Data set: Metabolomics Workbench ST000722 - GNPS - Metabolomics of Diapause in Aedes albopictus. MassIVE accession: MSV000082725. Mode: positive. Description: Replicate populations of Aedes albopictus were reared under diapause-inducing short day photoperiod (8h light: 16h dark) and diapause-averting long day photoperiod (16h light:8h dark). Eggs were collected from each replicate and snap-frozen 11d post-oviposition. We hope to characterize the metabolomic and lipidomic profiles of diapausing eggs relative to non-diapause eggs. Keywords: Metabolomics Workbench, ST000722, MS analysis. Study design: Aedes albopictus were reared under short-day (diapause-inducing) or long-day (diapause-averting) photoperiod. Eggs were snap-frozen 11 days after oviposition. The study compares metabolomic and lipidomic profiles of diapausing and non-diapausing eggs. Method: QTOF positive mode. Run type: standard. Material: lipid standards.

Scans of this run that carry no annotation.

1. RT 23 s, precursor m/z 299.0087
MZ: [130.9381, 135.0022, 186.9994, 217.0094, 217.0777, 217.0995, 299.0121]
i: [34, 999, 62, 88, 185, 171, 619]

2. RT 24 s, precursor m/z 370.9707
MZ: [59.0624, 135.0023, 207.0392, 251.0945, 289.0423, 289.1472, 311.1546, 354.0574, 370.9721]
i: [56, 999, 105, 35, 65, 254, 101, 41, 292]

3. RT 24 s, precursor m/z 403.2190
MZ: [88.1142, 102.1271, 104.9910, 125.0285, 135.0017, 186.9961, 239.0317, 239.0655, 239.0902, 253.1474, 301.1362, 301.1489, 303.1418, 320.9402, 321.0677, 321.1001, 321.1355, 321.1754, 343.0315, 345.1706, 385.1395, 385.1894, 386.2150]
i: [398, 999, 105, 115, 209, 70, 79, 199, 457, 163, 45, 200, 45, 184, 621, 138, 858, 322, 143, 143, 151, 151, 303]

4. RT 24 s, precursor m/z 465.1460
MZ: [104.9917, 186.9946, 301.1397, 465.1502]
i: [42, 126, 999, 155]

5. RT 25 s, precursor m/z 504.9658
MZ: [104.9926, 186.9946, 258.9579, 268.9969, 422.9625, 504.9643]
i: [220, 679, 40, 999, 720, 562]

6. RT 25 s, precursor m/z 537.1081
MZ: [301.1395, 373.0292, 476.9417, 537.1124]
i: [999, 34, 33, 106]

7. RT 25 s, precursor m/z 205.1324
MZ: [121.0279, 129.0659, 130.0682, 130.0748, 131.0602, 132.0666, 145.0594, 146.0796, 147.0650, 149.0236, 159.0501, 172.0787, 174.0685, 174.0778, 175.0921, 175.1241, 187.0744, 188.1001, 189.1010, 190.0800, 190.1118, 205.1324]
i: [29, 15, 33, 19, 19, 59, 26, 22, 28, 195, 29, 62, 13, 15, 29, 18, 156, 41, 422, 21, 353, 999]

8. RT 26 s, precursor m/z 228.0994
MZ: [95.0876, 104.9923, 105.0336, 114.0888, 115.0942, 119.0847, 149.0576, 165.0908, 175.1390, 186.9941, 193.1154, 193.1526, 211.0978, 211.1346, 211.1712, 228.0983]
i: [6, 168, 45, 34, 10, 7, 22, 17, 9, 194, 36, 9, 14, 26, 9, 999]

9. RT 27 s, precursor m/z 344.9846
MZ: [104.9907, 180.9779, 262.9817, 263.1245, 266.9093, 292.1422, 310.1423, 327.1624, 328.0112, 328.0757, 328.1167, 344.9839]
i: [210, 37, 806, 48, 54, 26, 31, 38, 33, 146, 60, 999]

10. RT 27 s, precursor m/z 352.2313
MZ: [74.0984, 88.1123, 104.9919, 105.9955, 147.0403, 186.9934, 187.0472, 187.1013, 187.9963, 188.0036, 247.1038, 249.1855, 249.1994, 257.1106, 268.9976, 270.0034, 270.1132, 279.0941, 292.1968, 299.0909, 317.1315, 317.1569, 317.1724, 335.0886, 335.1072, 335.1319, 335.1850]
i: [999, 66, 132, 35, 55, 315, 31, 31, 131, 57, 35, 103, 193, 84, 142, 540, 130, 63, 538, 39, 80, 80, 40, 41, 41, 306, 41]

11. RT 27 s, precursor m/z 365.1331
MZ: [59.0635, 88.1134, 104.9921, 147.0412, 186.9956, 201.0676, 283.1129, 283.1336, 283.1419, 289.1164, 305.0988, 324.0738, 333.1094, 347.1900, 348.1703, 365.1345]
i: [46, 134, 151, 28, 343, 33, 68, 29, 32, 20, 40, 28, 35, 43, 14, 999]

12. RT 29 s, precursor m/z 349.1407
MZ: [59.0629, 71.0662, 88.1120, 104.9912, 128.9595, 145.0678, 147.0418, 175.0768, 186.0643, 187.1140, 199.0654, 267.1097, 289.1456, 289.1583, 303.1420, 331.1213, 331.1342, 331.1625, 331.1823, 332.1520, 332.2794, 349.1457]
i: [74, 20, 22, 12, 14, 29, 145, 95, 49, 66, 51, 39, 41, 102, 63, 44, 33, 128, 42, 153, 22, 999]

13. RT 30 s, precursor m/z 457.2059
MZ: [71.0626, 123.0382, 137.0524, 137.0633, 253.1071]
i: [999, 56, 53, 35, 32]

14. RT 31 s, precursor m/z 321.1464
MZ: [59.0647, 119.0527, 131.0858, 133.0612, 145.0654, 147.0456, 170.1232, 175.0745, 185.1145, 203.0671, 219.1041, 228.0933, 228.1402, 231.1345, 261.1237, 279.1399, 303.1315, 303.1471, 321.1429]
i: [40, 98, 66, 15, 46, 177, 34, 204, 17, 183, 76, 58, 58, 20, 187, 86, 67, 408, 999]

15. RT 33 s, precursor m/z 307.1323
MZ: [59.0627, 88.1150, 91.0565, 114.0582, 115.0552, 119.0536, 131.0905, 141.0621, 143.0834, 147.0460, 169.0700, 170.1076, 187.1450, 247.1039, 265.1141, 290.1633, 307.1359]
i: [22, 66, 27, 30, 30, 46, 16, 67, 51, 285, 92, 18, 77, 22, 160, 132, 999]

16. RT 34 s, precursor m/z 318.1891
MZ: [59.0573, 88.1161, 95.0860, 98.9800, 105.0747, 113.0606, 119.0520, 139.1176, 177.1333, 199.1342, 216.9413, 219.1432, 237.1502, 269.1815, 283.2714, 301.1595, 318.1904]
i: [93, 106, 51, 52, 71, 258, 19, 41, 69, 49, 77, 77, 107, 85, 88, 90, 999]

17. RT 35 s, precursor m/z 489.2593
MZ: [59.0633, 60.0509, 74.0979, 86.0627, 101.0692, 102.0969, 102.1284, 103.0883, 103.1314, 119.0862, 387.1853, 415.2019, 472.1778, 489.2573]
i: [20, 30, 51, 26, 10, 18, 164, 304, 76, 15, 41, 14, 23, 999]

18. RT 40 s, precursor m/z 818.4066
MZ: [119.0859, 135.0803, 281.1339, 387.1796, 404.2051, 415.2097, 432.2370, 818.4104]
i: [62, 45, 73, 255, 172, 999, 500, 443]

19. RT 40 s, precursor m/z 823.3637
MZ: [409.1602, 437.1924, 823.3625]
i: [263, 999, 408]

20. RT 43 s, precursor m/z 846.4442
MZ: [119.0852, 415.2111, 432.2371, 846.4368]
i: [73, 999, 521, 329]

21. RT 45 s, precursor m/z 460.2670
MZ: [119.0863, 133.0713, 135.0791, 281.1367, 415.2118, 425.2305, 443.2111, 443.2529, 460.2669]
i: [197, 23, 73, 67, 436, 14, 78, 18, 999]

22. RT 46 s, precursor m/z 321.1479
MZ: [59.0667, 91.0544, 115.0572, 117.0733, 131.0911, 145.0658, 147.0442, 155.0816, 157.0692, 167.0326, 173.0906, 175.0829, 185.0588, 191.0763, 198.9888, 200.9668, 201.0853, 201.0988, 203.0709, 209.0794, 215.1453, 231.0767, 285.1347, 303.1330, 303.1679, 321.1484]
i: [11, 27, 12, 16, 21, 69, 155, 18, 14, 14, 10, 46, 15, 15, 10, 21, 27, 10, 190, 16, 16, 28, 18, 106, 13, 999]

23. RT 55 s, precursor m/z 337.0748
MZ: [59.0631, 279.0930, 337.0757]
i: [829, 40, 999]

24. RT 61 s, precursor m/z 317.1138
MZ: [59.0628, 86.0956, 88.1091, 98.9766, 128.9474, 187.1091, 196.9130, 209.0385, 225.0604, 246.2227, 256.9660, 257.1898, 258.2491, 282.2141, 282.2509, 300.2576, 300.2735, 317.1165]
i: [38, 22, 19, 19, 16, 14, 24, 30, 10, 22, 331, 163, 17, 12, 35, 24, 18, 999]

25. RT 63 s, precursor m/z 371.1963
MZ: [59.0627, 88.1167, 111.0451, 129.0555, 147.0671, 228.9009, 265.9795, 268.2646, 268.9764, 308.9544, 310.8987]
i: [999, 61, 41, 124, 63, 40, 64, 663, 421, 69, 46]

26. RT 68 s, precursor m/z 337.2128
MZ: [59.0622, 279.0931, 337.2094]
i: [999, 70, 805]

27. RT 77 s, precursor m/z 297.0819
MZ: [121.0311, 149.0235, 150.0270, 184.0205, 190.9965, 205.0864, 206.0886, 207.0313, 248.9902, 265.0209, 280.1659, 281.0514, 297.0787]
i: [34, 999, 861, 35, 40, 88, 331, 35, 109, 119, 374, 522, 98]

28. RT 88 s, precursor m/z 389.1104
MZ: [59.0626, 88.1131, 111.0913, 149.0216, 149.0433, 167.0536, 190.9989, 207.0319, 209.0112, 223.0631, 225.0453, 248.9956, 265.0205, 266.9952, 281.0497, 297.0802, 299.0654, 328.9597, 355.0719, 371.0950, 371.1157, 372.2259, 372.3126, 389.1107]
i: [33, 41, 46, 34, 298, 69, 66, 805, 61, 999, 49, 38, 71, 85, 875, 399, 36, 41, 108, 73, 33, 70, 74, 185]

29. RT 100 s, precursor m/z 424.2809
MZ: [155.0090, 253.2524, 407.2562, 407.3324, 424.2810]
i: [309, 94, 999, 57, 514]

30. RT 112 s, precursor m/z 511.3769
MZ: [124.9992, 184.0724, 185.0755, 493.3447]
i: [39, 999, 266, 84]

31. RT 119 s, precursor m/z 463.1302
MZ: [149.0446, 207.0319, 223.0629, 265.0169, 266.9986, 281.0507, 297.0841, 341.0163, 355.0696, 371.1002, 429.0837, 445.1192, 463.1273]
i: [72, 338, 595, 74, 121, 999, 361, 58, 300, 305, 38, 106, 178]

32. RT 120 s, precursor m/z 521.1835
MZ: [59.0629, 184.0743, 473.2623, 492.3484, 510.3522, 510.3986, 521.1828]
i: [355, 24, 28, 23, 105, 12, 999]

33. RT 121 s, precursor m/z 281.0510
MZ: [73.0488, 121.0276, 122.0298, 123.0302, 149.0235, 150.0266, 151.0279, 178.9986, 190.9995, 205.0166, 205.0868, 206.0893, 207.0304, 207.0894, 248.9898, 265.0206, 281.0500]
i: [22, 41, 25, 29, 345, 444, 581, 18, 33, 25, 19, 54, 52, 77, 264, 259, 999]

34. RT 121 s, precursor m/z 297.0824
MZ: [121.0297, 122.0337, 149.0229, 150.0262, 190.9942, 205.0194, 205.0855, 206.0871, 207.0323, 248.9887, 265.0164, 279.1515, 280.1616, 281.0506, 297.0844]
i: [45, 63, 999, 901, 52, 46, 90, 339, 116, 178, 351, 41, 430, 998, 117]

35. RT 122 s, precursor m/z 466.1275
MZ: [73.0472, 207.0292, 208.0438, 209.0296, 210.0368, 223.0684, 224.0641, 225.0595, 226.0605, 267.0070, 267.9933, 268.0169, 269.9892, 281.0470, 282.0503, 283.0370, 283.0545, 284.0500, 298.0727, 299.0647, 299.0837, 300.0751, 326.9659, 341.0017, 341.0226, 344.0124, 357.0415, 358.0624, 359.0326, 373.0963, 374.0929, 398.9998, 415.0392, 431.0614, 449.0761, 449.1047]
i: [96, 118, 66, 122, 102, 170, 178, 253, 144, 72, 66, 45, 55, 193, 291, 124, 256, 257, 232, 103, 84, 202, 516, 74, 105, 62, 73, 94, 105, 43, 118, 58, 999, 555, 270, 123]

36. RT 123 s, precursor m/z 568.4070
MZ: [184.0725, 492.3416, 510.3544, 568.4045]
i: [109, 65, 999, 148]

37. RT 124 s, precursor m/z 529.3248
MZ: [59.0641, 104.1087, 111.1184, 162.9429, 309.2136, 327.2935, 358.0042, 433.2149, 445.2025, 492.2799, 492.3367, 492.3703, 499.7873, 499.8074, 527.6600, 529.3281]
i: [14, 95, 6, 20, 9, 40, 10, 36, 6, 35, 160, 26, 91, 12, 6, 999]

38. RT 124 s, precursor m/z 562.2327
MZ: [100.1136, 104.1076, 502.0704, 502.0877, 532.3179, 562.2314]
i: [587, 29, 95, 32, 131, 999]

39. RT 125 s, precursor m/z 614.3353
MZ: [336.1385, 451.2176, 473.2578, 473.2807, 532.3375, 554.3038, 614.3395]
i: [44, 262, 360, 68, 999, 74, 799]

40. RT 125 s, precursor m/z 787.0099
MZ: [473.2614, 532.3307, 533.3409, 787.0057]
i: [209, 999, 43, 283]
